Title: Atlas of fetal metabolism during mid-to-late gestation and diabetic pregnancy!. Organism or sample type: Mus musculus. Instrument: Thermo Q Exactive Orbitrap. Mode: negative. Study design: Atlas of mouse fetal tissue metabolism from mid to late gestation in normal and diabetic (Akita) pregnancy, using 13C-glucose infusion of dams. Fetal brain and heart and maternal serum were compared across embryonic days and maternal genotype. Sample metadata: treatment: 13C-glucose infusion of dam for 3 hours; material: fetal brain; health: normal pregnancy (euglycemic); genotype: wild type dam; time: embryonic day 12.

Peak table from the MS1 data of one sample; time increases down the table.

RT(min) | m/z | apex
17.08 | 372.8744 | 1.4e4
17.08 | 270.8918 | 9.5e3
17.14 | 299.8621 | 1.2e4
17.20 | 156.9414 | 1.3e5
17.20 | 156.9067 | 2.3e4
17.20 | 192.9743 | 1.9e4
17.20 | 118.0073 | 1.3e4
17.20 | 238.8898 | 1.3e4
17.25 | 280.9041 | 2.2e4
17.25 | 254.9298 | 1.7e4
17.25 | 194.9629 | 1.6e4
17.25 | 196.9397 | 1.1e4
17.25 | 388.0276 | 8.9e3
17.31 | 216.9141 | 1.3e4
17.31 | 414.8431 | 1.2e4
17.37 | 194.9508 | 1.1e5
17.37 | 294.9101 | 3.6e4
17.37 | 182.8994 | 1.4e4
17.37 | 238.8903 | 1.2e4
17.37 | 440.0046 | 9.8e3
17.43 | 183.0285 | 4.5e4
17.43 | 182.9954 | 1.9e4
17.43 | 294.9223 | 9.4e3
17.43 | 208.9522 | 8.9e3
17.48 | 276.9000 | 2.0e4
17.48 | 342.8712 | 1.5e4
17.48 | 166.0601 | 9.0e3
17.54 | 234.9435 | 4.8e4
17.54 | 189.9570 | 1.8e4
17.54 | 200.9402 | 1.3e4
17.54 | 320.8893 | 1.1e4
17.54 | 460.8401 | 1.0e4
17.54 | 296.8990 | 9.8e3
17.60 | 123.9447 | 1.2e4
17.60 | 234.9558 | 1.1e4
17.65 | 180.9565 | 1.1e5
17.65 | 258.9467 | 1.8e4
17.65 | 260.9225 | 1.6e4
17.65 | 346.8752 | 1.1e4
17.65 | 229.9495 | 1.1e4
17.65 | 120.9948 | 9.3e3
17.71 | 300.9030 | 1.6e4
17.71 | 224.9464 | 1.4e4
17.71 | 316.0432 | 1.3e4
17.71 | 304.9188 | 1.1e4
17.77 | 222.9136 | 9.8e4
17.77 | 312.0097 | 6.9e4
17.77 | 290.0279 | 4.7e4
17.77 | 272.0175 | 2.8e4
17.77 | 288.8853 | 2.3e4
17.77 | 316.8918 | 2.0e4
17.77 | 206.9359 | 1.8e4
17.77 | 382.8631 | 1.5e4
17.77 | 355.9992 | 1.5e4
17.77 | 282.9045 | 1.3e4
17.77 | 292.9065 | 1.2e4
17.82 | 246.9286 | 1.1e5
17.82 | 224.9143 | 5.3e4
17.82 | 262.9067 | 4.2e4
17.82 | 300.9152 | 3.2e4
17.82 | 306.8959 | 2.9e4
17.82 | 288.8940 | 1.6e4
17.82 | 298.9390 | 1.5e4
17.88 | 328.8774 | 6.6e4
17.88 | 312.9003 | 6.5e4
17.88 | 377.9811 | 4.9e4
17.88 | 264.9071 | 4.5e4
17.88 | 448.8343 | 2.0e4
17.88 | 286.9210 | 1.9e4
17.88 | 426.8526 | 1.8e4
17.88 | 271.9066 | 1.0e4
17.94 | 266.9279 | 1.1e5
17.94 | 310.8761 | 6.4e4
17.94 | 332.8994 | 6.0e4
17.94 | 306.9203 | 5.5e4
17.94 | 394.8483 | 4.9e4
17.94 | 350.8685 | 4.9e4
17.94 | 352.8923 | 4.6e4
17.94 | 418.8640 | 4.4e4
17.94 | 370.8708 | 3.6e4
17.94 | 434.8405 | 3.6e4
17.94 | 378.8714 | 3.0e4
17.94 | 330.8789 | 2.9e4
17.94 | 417.9734 | 2.5e4
17.94 | 500.8111 | 2.5e4
17.94 | 258.9079 | 2.0e4
17.94 | 368.8663 | 1.6e4
17.94 | 527.9703 | 1.6e4
17.94 | 295.9211 | 1.6e4
17.94 | 483.9443 | 1.5e4
17.94 | 338.8830 | 1.5e4
17.94 | 240.9485 | 1.4e4
17.94 | 333.8785 | 1.2e4
17.99 | 372.8914 | 8.2e4
17.99 | 303.9009 | 7.8e4
17.99 | 291.8938 | 6.9e4
17.99 | 438.8629 | 6.8e4
17.99 | 250.9192 | 6.0e4
17.99 | 311.8898 | 4.4e4
17.99 | 283.9050 | 3.4e4
17.99 | 436.8421 | 3.0e4
17.99 | 239.9281 | 2.6e4
17.99 | 346.8863 | 2.4e4
17.99 | 589.9086 | 2.0e4
17.99 | 432.8563 | 1.9e4
17.99 | 304.8996 | 1.9e4
17.99 | 412.8842 | 1.6e4
17.99 | 628.7664 | 1.6e4
18.05 | 356.8831 | 9.0e4
18.05 | 409.8649 | 8.5e4
18.05 | 336.8867 | 8.4e4
18.05 | 389.8681 | 6.3e4
18.05 | 344.8752 | 6.2e4
18.05 | 364.8711 | 6.1e4
18.05 | 366.8832 | 5.8e4
18.05 | 462.8470 | 5.8e4
18.05 | 515.8282 | 5.6e4
18.05 | 397.8570 | 5.6e4
18.05 | 442.8501 | 5.0e4
18.05 | 333.8967 | 4.9e4
18.05 | 417.8528 | 4.9e4
18.05 | 399.8683 | 4.4e4
18.05 | 503.8209 | 4.3e4
18.05 | 478.8551 | 4.3e4
18.05 | 450.8394 | 4.1e4
18.05 | 470.8348 | 4.0e4
18.05 | 373.8835 | 3.3e4
18.05 | 609.7859 | 3.3e4
18.05 | 101.9791 | 3.3e4
18.05 | 472.8467 | 3.1e4
18.05 | 376.8592 | 2.6e4
18.05 | 576.7984 | 2.6e4
18.05 | 210.0789 | 2.2e4
18.05 | 524.8276 | 2.0e4
18.05 | 384.8743 | 2.0e4
18.05 | 544.8269 | 1.7e4
18.05 | 323.8813 | 1.6e4
18.05 | 611.9524 | 1.4e4
18.05 | 516.3296 | 1.4e4
18.11 | 495.8326 | 6.6e4
18.11 | 419.8644 | 5.9e4
18.11 | 505.8315 | 5.4e4
18.11 | 548.8137 | 5.3e4
18.11 | 452.8500 | 5.1e4
18.11 | 568.8099 | 4.2e4
18.11 | 386.8787 | 3.5e4
18.11 | 523.8169 | 3.5e4
18.11 | 644.7811 | 3.3e4
18.11 | 485.8359 | 3.2e4
18.11 | 556.8026 | 3.1e4
18.11 | 591.7997 | 3.0e4
18.11 | 611.7952 | 2.9e4
18.11 | 439.8605 | 2.5e4
18.11 | 621.7911 | 2.4e4
18.11 | 697.7641 | 2.2e4
18.11 | 662.7666 | 2.0e4
18.11 | 578.8110 | 1.7e4
18.16 | 453.8475 | 9.3e4
18.16 | 100.9944 | 7.3e4
18.16 | 538.8176 | 5.8e4
18.16 | 558.8137 | 4.6e4
18.16 | 970.6746 | 2.6e4
18.16 | 694.7575 | 2.2e4
18.16 | 172.0963 | 1.7e4
18.22 | 632.7883 | 1.9e5
18.22 | 100.9803 | 1.1e5
18.22 | 760.7475 | 8.9e4
18.22 | 348.3858 | 8.6e4
18.22 | 601.8010 | 8.1e4
18.22 | 696.7715 | 7.4e4
18.22 | 590.8119 | 4.5e4
18.22 | 580.3091 | 4.3e4
18.22 | 825.2229 | 2.9e4
18.22 | 782.0705 | 2.8e4
18.22 | 655.2853 | 2.5e4
18.22 | 683.7674 | 2.2e4
18.22 | 184.9873 | 2.1e4
18.22 | 184.9318 | 2.0e4
18.22 | 115.0496 | 1.9e4
18.22 | 184.9534 | 1.7e4
18.22 | 788.7303 | 1.6e4
18.27 | 771.7392 | 1.9e5
18.27 | 654.7840 | 1.7e5
18.27 | 738.7526 | 1.6e5
18.27 | 134.9838 | 1.3e5
18.27 | 100.9718 | 1.2e5
18.27 | 526.8250 | 1.1e5
18.27 | 122.9609 | 1.1e5
18.27 | 908.7027 | 1.0e5
18.27 | 754.0784 | 1.0e5
18.27 | 683.4353 | 8.6e4
18.27 | 314.8982 | 7.9e4
18.27 | 707.7652 | 7.9e4
18.27 | 732.0887 | 7.1e4
18.27 | 866.7114 | 7.0e4
18.27 | 182.9543 | 6.5e4
18.27 | 813.7290 | 5.9e4
18.27 | 895.3635 | 5.6e4
18.27 | 749.7567 | 5.3e4
18.27 | 160.9630 | 5.1e4
18.27 | 860.0427 | 5.0e4
18.27 | 560.3127 | 5.0e4
18.27 | 178.9738 | 5.0e4
18.27 | 643.7934 | 4.7e4
18.27 | 855.7204 | 4.4e4
18.27 | 873.3752 | 4.4e4
18.27 | 772.2402 | 3.9e4
18.27 | 99.0046 | 3.7e4
18.27 | 719.2588 | 3.6e4
18.27 | 780.7552 | 3.3e4
18.27 | 919.6906 | 3.2e4
18.27 | 633.2915 | 3.2e4
18.27 | 166.9340 | 3.0e4
18.27 | 140.9574 | 3.0e4
18.27 | 724.7681 | 2.9e4
18.27 | 182.9002 | 2.7e4
18.27 | 91.6373 | 2.5e4
18.27 | 716.7530 | 2.3e4
18.27 | 769.7661 | 2.2e4
18.27 | 184.9510 | 2.2e4
18.27 | 142.9614 | 2.1e4
18.27 | 895.6973 | 2.1e4
18.27 | 719.0906 | 1.9e4
18.27 | 708.2645 | 1.8e4
18.27 | 142.9944 | 1.6e4
18.33 | 791.7352 | 1.1e5
18.33 | 802.7351 | 9.6e4
18.33 | 844.7169 | 9.3e4
18.33 | 356.9021 | 9.0e4
18.33 | 122.9497 | 8.8e4
18.33 | 368.3818 | 7.6e4
18.33 | 767.4100 | 7.6e4
18.33 | 983.6666 | 7.3e4
18.33 | 789.3999 | 7.2e4
18.33 | 122.9523 | 7.1e4
18.33 | 666.2770 | 7.0e4
18.33 | 950.6834 | 5.8e4
18.33 | 652.7863 | 5.7e4
18.33 | 228.9560 | 5.3e4
18.33 | 440.8833 | 5.3e4
18.33 | 122.9751 | 4.4e4
18.33 | 122.9837 | 4.4e4
18.33 | 188.9074 | 4.1e4
18.33 | 100.9909 | 4.0e4
18.33 | 789.7342 | 4.0e4
18.33 | 106.0393 | 3.8e4
18.33 | 359.8898 | 3.5e4
18.33 | 817.3921 | 3.3e4
18.33 | 188.9306 | 3.2e4
18.33 | 228.8938 | 2.9e4
18.33 | 184.9399 | 2.9e4
18.33 | 739.2567 | 2.7e4
18.33 | 134.9714 | 2.5e4
18.33 | 449.8582 | 2.4e4
18.33 | 144.9675 | 1.8e4
18.33 | 389.8757 | 1.6e4
18.39 | 268.9230 | 2.0e5
18.39 | 237.9307 | 1.9e5
18.39 | 546.8217 | 1.9e5
18.39 | 200.9557 | 1.8e5
18.39 | 187.9537 | 1.6e5
18.39 | 484.8479 | 1.5e5
18.39 | 147.9610 | 1.3e5
18.39 | 82.9731 | 1.1e5
18.39 | 253.9257 | 1.1e5
18.39 | 246.9411 | 1.0e5
18.39 | 165.9716 | 9.8e4
18.39 | 877.7027 | 9.4e4
18.39 | 123.9999 | 9.3e4
18.39 | 897.7002 | 8.3e4
18.39 | 401.3676 | 8.1e4
18.39 | 343.8944 | 7.7e4
18.39 | 164.9764 | 7.5e4
18.39 | 293.9183 | 6.5e4
18.39 | 204.9689 | 6.1e4
18.39 | 838.0533 | 5.7e4
18.39 | 686.2726 | 5.1e4
18.39 | 81.9894 | 5.1e4
18.39 | 190.9533 | 4.9e4
18.39 | 143.0308 | 4.7e4
18.39 | 270.9412 | 4.7e4
18.39 | 84.9891 | 4.7e4
18.39 | 131.9661 | 4.6e4
18.39 | 758.7478 | 4.2e4
18.39 | 183.0234 | 4.0e4
18.39 | 256.9253 | 3.7e4
18.39 | 873.7065 | 3.3e4
18.39 | 250.9384 | 3.2e4
18.39 | 183.9823 | 3.1e4
18.39 | 202.9511 | 2.8e4
18.39 | 845.2204 | 2.8e4
18.39 | 810.7274 | 2.7e4
18.39 | 383.8872 | 2.6e4
18.39 | 803.3996 | 1.8e4
18.44 | 378.8839 | 1.5e5
18.44 | 100.9736 | 1.1e5
18.44 | 122.9613 | 1.1e5
18.44 | 182.9868 | 1.0e5
18.44 | 101.0115 | 8.6e4
18.44 | 188.9106 | 4.6e4
18.44 | 166.9630 | 4.6e4
18.44 | 168.9713 | 4.4e4
18.44 | 99.0410 | 3.5e4
18.44 | 822.7159 | 3.2e4
18.44 | 100.9894 | 2.8e4
18.44 | 163.9924 | 2.8e4
18.44 | 272.0173 | 2.3e4
18.44 | 205.1582 | 2.0e4
18.44 | 122.9731 | 1.9e4
18.44 | 864.7103 | 1.9e4
18.44 | 113.0339 | 1.6e4
18.50 | 100.9951 | 1.4e5
18.50 | 100.9570 | 1.3e5
18.50 | 673.7619 | 1.1e5
18.50 | 693.7576 | 1.0e5
18.50 | 620.7801 | 9.1e4
18.50 | 726.7443 | 9.0e4
18.50 | 122.9295 | 8.9e4
18.50 | 746.7440 | 7.0e4
18.50 | 640.7753 | 7.0e4
18.50 | 946.6588 | 6.6e4
18.50 | 567.7985 | 6.4e4
18.50 | 100.9793 | 4.2e4
18.50 | 122.9567 | 4.0e4
18.50 | 122.9596 | 3.3e4
18.50 | 166.8986 | 3.0e4
18.50 | 140.9319 | 3.0e4
18.50 | 184.8991 | 2.7e4
18.50 | 103.0132 | 1.8e4
18.50 | 144.9929 | 1.7e4
18.50 | 127.0747 | 1.7e4
18.50 | 183.1009 | 1.5e4
18.50 | 144.0649 | 1.4e4
18.56 | 456.8320 | 2.1e5
18.56 | 628.7671 | 1.9e5
18.56 | 522.8031 | 1.7e5
18.56 | 840.6950 | 1.6e5
18.56 | 100.9722 | 1.1e5
18.56 | 562.7955 | 1.1e5
18.56 | 182.9553 | 6.5e4
18.56 | 500.8222 | 5.9e4
18.56 | 328.8863 | 4.9e4
18.56 | 100.9772 | 4.7e4
18.56 | 100.9977 | 4.6e4
18.56 | 394.8578 | 4.1e4
18.56 | 241.2158 | 1.9e4
18.61 | 472.8055 | 1.1e5
18.61 | 538.7768 | 9.9e4
18.61 | 246.9025 | 9.9e4
18.61 | 183.0286 | 5.6e4
18.61 | 312.8737 | 5.6e4
18.61 | 293.8973 | 4.6e4
18.61 | 372.8759 | 4.2e4
18.61 | 253.9047 | 4.1e4
18.61 | 187.0960 | 2.0e4
18.67 | 178.9323 | 1.5e5
18.67 | 187.9326 | 1.3e5
18.67 | 222.9222 | 1.3e5
18.67 | 570.7245 | 8.0e4
18.67 | 388.8500 | 6.5e4
18.67 | 266.9124 | 5.8e4
18.73 | 426.8055 | 9.3e4
18.73 | 116.9909 | 7.3e4
18.73 | 328.8476 | 7.2e4
18.73 | 466.7590 | 6.6e4
18.73 | 548.7431 | 6.1e4
18.73 | 138.9572 | 4.3e4
18.73 | 450.7854 | 4.0e4
18.73 | 138.9339 | 3.1e4
18.73 | 366.8676 | 2.7e4
18.73 | 158.0806 | 2.1e4
18.78 | 464.7610 | 2.1e5
18.78 | 404.8236 | 1.5e5
18.78 | 161.9557 | 1.5e5
18.78 | 244.9303 | 9.1e4
18.78 | 564.7169 | 7.4e4
18.78 | 116.9664 | 7.4e4
18.78 | 140.9438 | 6.0e4
18.78 | 216.9293 | 5.8e4
18.78 | 269.8788 | 4.8e4
18.78 | 602.6718 | 4.8e4
18.78 | 182.8964 | 4.6e4
18.78 | 160.8936 | 4.6e4
18.78 | 72.9515 | 4.4e4
18.78 | 306.8660 | 4.4e4
18.78 | 520.7269 | 3.9e4
18.78 | 664.6720 | 3.5e4
18.78 | 180.9505 | 3.1e4
18.78 | 566.7146 | 2.8e4
18.78 | 72.9715 | 2.5e4
18.78 | 182.9792 | 2.4e4
18.84 | 480.7349 | 1.9e5
18.84 | 238.8963 | 1.9e5
18.84 | 442.7794 | 1.8e5
18.84 | 116.9917 | 1.6e5
18.84 | 344.8213 | 1.1e5
18.84 | 158.9484 | 7.4e4
18.84 | 400.7875 | 6.9e4
18.84 | 159.0047 | 6.6e4
18.84 | 116.9505 | 6.2e4
